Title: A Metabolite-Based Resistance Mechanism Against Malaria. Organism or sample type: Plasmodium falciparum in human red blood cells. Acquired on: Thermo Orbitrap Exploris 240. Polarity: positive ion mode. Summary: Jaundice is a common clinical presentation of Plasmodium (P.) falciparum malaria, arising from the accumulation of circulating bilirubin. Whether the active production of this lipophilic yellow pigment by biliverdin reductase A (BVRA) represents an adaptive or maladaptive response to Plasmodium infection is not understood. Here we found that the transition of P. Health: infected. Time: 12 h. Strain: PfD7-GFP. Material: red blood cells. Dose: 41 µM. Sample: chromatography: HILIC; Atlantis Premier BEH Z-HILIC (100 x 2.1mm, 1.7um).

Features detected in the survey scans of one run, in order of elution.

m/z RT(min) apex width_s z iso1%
813.1624 15.42 1.3e5 8 - -
797.9476 15.43 4.8e5 6 - -
185.9830 15.43 3.9e5 114 - -
893.4702 15.43 2.3e5 17 - -
846.6074 15.43 2.0e5 6 - -
802.1021 15.43 1.3e5 6 - -
754.5483 15.43 1.2e5 7 - -
844.8851 15.43 1.2e5 9 - -
803.4171 15.43 1.2e5 9 - -
765.4019 15.43 1.1e5 6 - -
838.4973 15.45 2.5e5 9 - -
805.4759 15.45 2.3e5 27 - -
758.4003 15.45 2.2e5 11 - -
844.7745 15.45 2.2e5 26 - -
779.4264 15.45 2.1e5 21 - -
893.5283 15.45 2.0e5 15 - -
839.4430 15.45 2.0e5 7 - -
892.8788 15.45 1.8e5 18 - -
889.4678 15.45 1.5e5 16 - -
896.9388 15.45 1.4e5 6 - -
800.7353 15.45 1.2e5 5 - -
794.9454 15.46 2.8e5 15 - -
756.9500 15.46 2.3e5 4 - -
888.7619 15.46 1.8e5 6 - -
793.3140 15.46 1.7e5 14 - -
847.0516 15.46 1.7e5 19 - -
844.8314 15.46 1.4e5 17 - -
849.2753 15.46 8.4e4 8 - -
794.6829 15.48 2.3e5 11 - -
795.2604 15.48 2.3e5 7 - -
801.1549 15.48 1.9e5 6 - -
893.7600 15.48 1.7e5 19 - -
896.2887 15.48 1.6e5 16 - -
800.8384 15.48 1.2e5 8 - -
893.8761 15.49 2.3e5 11 - -
798.0522 15.49 2.0e5 15 - -
838.6094 15.49 1.9e5 17 - -
839.8874 15.49 1.6e5 13 - -
886.4081 15.49 1.4e5 15 - -
848.8839 15.49 1.2e5 15 - -
